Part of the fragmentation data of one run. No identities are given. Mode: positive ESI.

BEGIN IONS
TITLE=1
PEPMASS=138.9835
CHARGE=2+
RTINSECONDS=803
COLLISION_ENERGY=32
63.2603 87
75.9421 100
135.5176 75
176.1183 82
181.4830 71
END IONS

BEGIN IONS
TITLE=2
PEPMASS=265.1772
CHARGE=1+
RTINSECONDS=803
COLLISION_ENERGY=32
84.9597 9
96.9378 6
146.9742 8
202.9865 12
220.9963 21
227.9529 12
232.9975 8
236.9558 6
237.9100 7
265.1809 100
END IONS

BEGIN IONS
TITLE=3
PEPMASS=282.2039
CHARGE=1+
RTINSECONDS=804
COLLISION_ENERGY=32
80.9482 7
84.9600 9
148.8134 4
200.2014 4
226.9832 4
250.1778 100
253.8828 5
END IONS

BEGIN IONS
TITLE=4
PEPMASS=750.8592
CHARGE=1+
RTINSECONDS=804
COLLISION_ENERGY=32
80.9481 91
155.0553 77
301.9941 94
492.8018 100
END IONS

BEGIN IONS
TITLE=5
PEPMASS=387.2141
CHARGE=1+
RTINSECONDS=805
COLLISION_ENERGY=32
80.9485 9
285.1476 18
355.1909 92
387.2103 100
END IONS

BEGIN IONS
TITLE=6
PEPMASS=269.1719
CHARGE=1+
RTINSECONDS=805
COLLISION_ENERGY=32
84.9598 5
173.0490 6
175.0449 4
183.9119 3
193.0550 3
210.9357 9
213.1140 4
228.9462 4
240.9110 4
269.1736 100
END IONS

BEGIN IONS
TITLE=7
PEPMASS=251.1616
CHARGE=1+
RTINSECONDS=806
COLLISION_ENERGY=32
98.9846 100
149.0244 34
161.0100 45
173.0105 77
188.9689 24
191.0224 19
206.9810 31
219.0173 31
219.0582 18
236.9916 22
END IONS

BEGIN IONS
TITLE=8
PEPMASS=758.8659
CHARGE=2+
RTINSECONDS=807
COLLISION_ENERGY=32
302.8085 16
437.9208 18
439.9123 49
596.8933 40
598.8953 100
599.8859 41
600.8869 16
758.8602 26
916.8093 19
917.8320 24
END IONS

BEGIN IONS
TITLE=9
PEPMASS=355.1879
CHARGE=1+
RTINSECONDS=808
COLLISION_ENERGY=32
80.9481 3
301.2163 4
355.1849 100
END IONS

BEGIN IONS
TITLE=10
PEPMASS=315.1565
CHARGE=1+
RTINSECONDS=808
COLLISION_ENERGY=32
80.9476 22
84.9595 28
93.0708 23
171.1178 23
183.1225 22
195.1109 19
279.1715 29
297.1850 100
301.0484 30
301.1119 41
END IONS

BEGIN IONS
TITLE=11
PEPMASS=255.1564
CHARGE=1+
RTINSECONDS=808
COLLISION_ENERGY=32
84.9598 100
164.9892 22
195.0001 29
196.9574 15
208.9791 37
213.0099 61
222.9954 63
226.9831 27
240.9380 18
241.0050 45
END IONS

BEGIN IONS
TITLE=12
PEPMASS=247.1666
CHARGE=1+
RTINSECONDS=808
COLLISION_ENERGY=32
171.0070 26
184.9128 16
189.0164 32
201.0162 30
203.0324 18
215.0324 17
219.0273 63
232.9268 17
233.0424 61
247.1694 100
END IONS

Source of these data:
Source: Homo sapiens
Acquired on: Thermo Q Exactive HF-X Orbitrap
Birth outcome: Not-live birth
Material: seminal plasma
Clinical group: normal semen quality
Sample: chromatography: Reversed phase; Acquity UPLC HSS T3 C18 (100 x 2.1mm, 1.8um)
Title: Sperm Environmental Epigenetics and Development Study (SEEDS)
